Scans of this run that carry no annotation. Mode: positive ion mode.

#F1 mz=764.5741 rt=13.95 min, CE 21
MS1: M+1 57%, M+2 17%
<masses>102.128 764.574</masses>
<heights>100 39</heights>

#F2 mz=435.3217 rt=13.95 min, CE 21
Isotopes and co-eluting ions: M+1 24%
<masses>98.922 176.920 234.158 351.204 352.189 352.375 359.917 435.324</masses>
<heights>31 25 26 25 29 33 26 100</heights>

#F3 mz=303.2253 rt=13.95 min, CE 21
<masses>54.499 54.764 63.230 64.475 87.322 102.128 117.817 157.603 172.064</masses>
<heights>8 9 11 10 9 100 8 9 10</heights>

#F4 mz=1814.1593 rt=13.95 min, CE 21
<masses>259.683 412.489 412.931 449.442 1071.227 1769.701</masses>
<heights>81 75 71 78 93 100</heights>

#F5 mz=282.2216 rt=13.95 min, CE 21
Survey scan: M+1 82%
<masses>88.025 106.892 142.004 203.085 282.222</masses>
<heights>3 4 4 21 100</heights>

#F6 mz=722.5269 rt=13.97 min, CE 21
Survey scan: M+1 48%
<masses>170.987 182.015 495.266 551.328 607.390 609.519 663.452 696.107 722.527</masses>
<heights>2 2 9 22 27 2 34 2 100</heights>

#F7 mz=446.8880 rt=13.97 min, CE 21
<masses>144.956 167.033 174.938 281.179 293.051 298.174</masses>
<heights>24 34 100 29 28 27</heights>

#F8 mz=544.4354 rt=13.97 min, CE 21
<masses>154.159 167.994 193.959 200.178 224.019 227.084 228.242</masses>
<heights>48 89 46 52 52 100 58</heights>

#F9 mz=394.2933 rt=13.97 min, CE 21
<masses>58.928 64.977 99.853 150.027 168.212 209.117 248.037 394.297</masses>
<heights>39 65 36 81 43 100 43 84</heights>

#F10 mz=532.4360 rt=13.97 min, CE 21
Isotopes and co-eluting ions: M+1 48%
<masses>58.933 64.977 142.123 515.977</masses>
<heights>31 36 100 36</heights>

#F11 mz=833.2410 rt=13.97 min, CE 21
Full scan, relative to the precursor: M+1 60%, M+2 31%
<masses>172.170 221.085 291.076 324.391 355.070 356.072 377.234 388.878 420.846 562.151 628.629 646.566 749.976</masses>
<heights>66 59 42 37 100 50 42 36 39 37 39 39 39</heights>

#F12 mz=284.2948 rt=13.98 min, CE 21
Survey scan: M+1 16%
<masses>88.076 284.295</masses>
<heights>1 100</heights>

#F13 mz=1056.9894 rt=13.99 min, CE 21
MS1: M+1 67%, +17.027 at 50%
<masses>127.877 215.993 229.243 336.379 346.742 480.651 514.314 571.732</masses>
<heights>90 88 87 83 100 84 88 99</heights>

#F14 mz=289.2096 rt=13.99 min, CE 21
<masses>88.112 94.995 257.941 280.299</masses>
<heights>100 15 11 13</heights>

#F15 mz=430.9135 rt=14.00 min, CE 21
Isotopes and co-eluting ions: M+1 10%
<masses>60.081 64.978 67.024 71.071 139.886 158.964 202.066 311.294 368.872 430.914</masses>
<heights>5 11 3 4 3 100 6 4 4 16</heights>

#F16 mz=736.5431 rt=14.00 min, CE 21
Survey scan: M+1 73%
<masses>202.066 202.089 495.268 496.770 511.669 551.326 577.601 607.388 663.453 685.222 736.542</masses>
<heights>5 6 4 3 3 7 3 11 14 3 100</heights>

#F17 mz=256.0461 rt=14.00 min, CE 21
<masses>88.076 125.107 194.009 256.046</masses>
<heights>6 9 67 100</heights>

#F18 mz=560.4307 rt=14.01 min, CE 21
<masses>104.899 158.964 170.154 227.148 352.050 410.353 442.322 517.791</masses>
<heights>36 100 50 36 37 37 34 43</heights>

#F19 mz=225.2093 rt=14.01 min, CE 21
<masses>100.112 102.128 110.974 143.118</masses>
<heights>100 73 7 9</heights>

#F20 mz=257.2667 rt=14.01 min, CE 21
<masses>60.952 67.087 105.937 195.013 196.005 257.267</masses>
<heights>1 1 1 3 2 100</heights>

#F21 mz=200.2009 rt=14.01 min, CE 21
<masses>140.143 200.201</masses>
<heights>33 100</heights>

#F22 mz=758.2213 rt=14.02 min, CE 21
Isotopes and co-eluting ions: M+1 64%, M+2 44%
<masses>149.045 173.912 184.074 221.085 225.043 239.095 281.051 285.009 299.062 326.102 341.018 344.974 355.071 359.029 415.037 418.289 429.087 503.108 512.719 700.692 758.221</masses>
<heights>5 4 9 7 6 7 20 4 30 3 11 3 13 10 14 3 15 17 4 3 100</heights>

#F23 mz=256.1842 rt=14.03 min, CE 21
<masses>125.107 194.009 256.184</masses>
<heights>1 5 100</heights>

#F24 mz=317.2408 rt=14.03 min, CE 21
<masses>73.946 92.023 102.128 180.965 299.160</masses>
<heights>10 9 100 10 11</heights>

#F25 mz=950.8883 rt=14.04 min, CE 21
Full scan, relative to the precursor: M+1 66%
<masses>123.077 186.029 282.153 299.218 314.058 367.334 388.284 597.053 623.575 649.590 650.590 651.607 793.294 807.721 950.889</masses>
<heights>11 14 12 12 11 13 13 13 15 85 13 100 13 12 59</heights>

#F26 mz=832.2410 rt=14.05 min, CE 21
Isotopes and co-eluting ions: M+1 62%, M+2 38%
<masses>109.022 121.146 124.961 158.965 221.084 281.051 299.062 341.745 355.069 361.979 369.352 370.354 415.037 587.990 832.237</masses>
<heights>8 8 8 10 11 12 15 8 77 9 10 13 15 7 100</heights>

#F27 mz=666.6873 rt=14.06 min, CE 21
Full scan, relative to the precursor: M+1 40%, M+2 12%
<masses>102.128 116.018 121.848 153.853 348.267 481.835 498.657 565.565 666.688</masses>
<heights>100 3 3 3 3 3 4 11 17</heights>

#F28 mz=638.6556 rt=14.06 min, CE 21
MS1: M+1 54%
<masses>69.014 97.909 102.128 103.131 149.837 160.818 302.251 504.253 538.539 630.268</masses>
<heights>9 8 100 23 9 9 9 8 15 8</heights>

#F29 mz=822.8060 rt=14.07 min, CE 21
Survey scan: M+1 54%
<masses>178.950 202.065 205.164 220.977 315.047 346.182 822.807</masses>
<heights>37 65 43 41 39 38 100</heights>

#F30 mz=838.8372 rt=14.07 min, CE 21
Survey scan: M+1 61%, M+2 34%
<masses>102.128 126.159 132.888 145.926 147.867 158.964 162.030 256.167 430.914 464.475 597.627 773.638</masses>
<heights>100 10 9 9 10 42 9 10 24 10 12 10</heights>

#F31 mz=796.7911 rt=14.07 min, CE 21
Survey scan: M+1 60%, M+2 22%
<masses>160.132 174.213 340.125 355.418 357.179 419.802 481.466 576.842</masses>
<heights>100 93 95 92 90 86 96 98</heights>

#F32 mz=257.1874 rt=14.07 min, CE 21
<masses>182.784 194.010 195.013 196.005 257.188</masses>
<heights>1 1 4 1 100</heights>

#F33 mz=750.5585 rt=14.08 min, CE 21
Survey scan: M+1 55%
<masses>88.112 750.559</masses>
<heights>100 68</heights>

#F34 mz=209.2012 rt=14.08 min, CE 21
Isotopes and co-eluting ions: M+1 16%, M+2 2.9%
<masses>149.023 167.034 203.085 209.201</masses>
<heights>4 1 1 100</heights>

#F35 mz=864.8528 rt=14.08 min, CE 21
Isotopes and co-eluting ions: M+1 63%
<masses>102.128 184.170 864.852</masses>
<heights>100 3 5</heights>

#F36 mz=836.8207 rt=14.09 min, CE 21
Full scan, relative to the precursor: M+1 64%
<masses>140.057 198.998 217.053 266.113 353.048 771.291</masses>
<heights>100 79 97 89 81 90</heights>

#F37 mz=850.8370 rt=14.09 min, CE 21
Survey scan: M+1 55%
<masses>156.138 191.822 365.018 464.363 577.520 850.844</masses>
<heights>57 48 54 49 100 60</heights>

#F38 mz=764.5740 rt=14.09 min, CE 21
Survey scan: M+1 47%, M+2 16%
<masses>102.128 203.085 764.574</masses>
<heights>100 2 38</heights>

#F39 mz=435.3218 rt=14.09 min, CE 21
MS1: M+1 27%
<masses>64.902 67.938 202.090 275.830 381.096 435.326</masses>
<heights>29 27 49 27 29 100</heights>

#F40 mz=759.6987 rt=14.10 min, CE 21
<masses>138.085 149.045 172.870 173.053 184.073 221.085 225.043 239.095 281.051 282.053 299.061 300.062 355.070 356.071 359.028 360.029 391.354 415.037 416.035 426.924 429.088 430.090 503.105 504.108 551.121 759.699</masses>
<heights>2 4 2 2 11 4 4 3 3 4 14 5 6 4 6 5 7 6 3 2 5 4 4 4 2 100</heights>

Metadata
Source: Homo sapiens; human cytomegalovirus
Mass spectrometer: Thermo Orbitrap Exploris 240
Dose: 100 ug/mL
Time: 72 hours post infection
Treatment: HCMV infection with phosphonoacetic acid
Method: positive mode, reversed phase C18
Material: cultured primary fibroblast cells
Strain: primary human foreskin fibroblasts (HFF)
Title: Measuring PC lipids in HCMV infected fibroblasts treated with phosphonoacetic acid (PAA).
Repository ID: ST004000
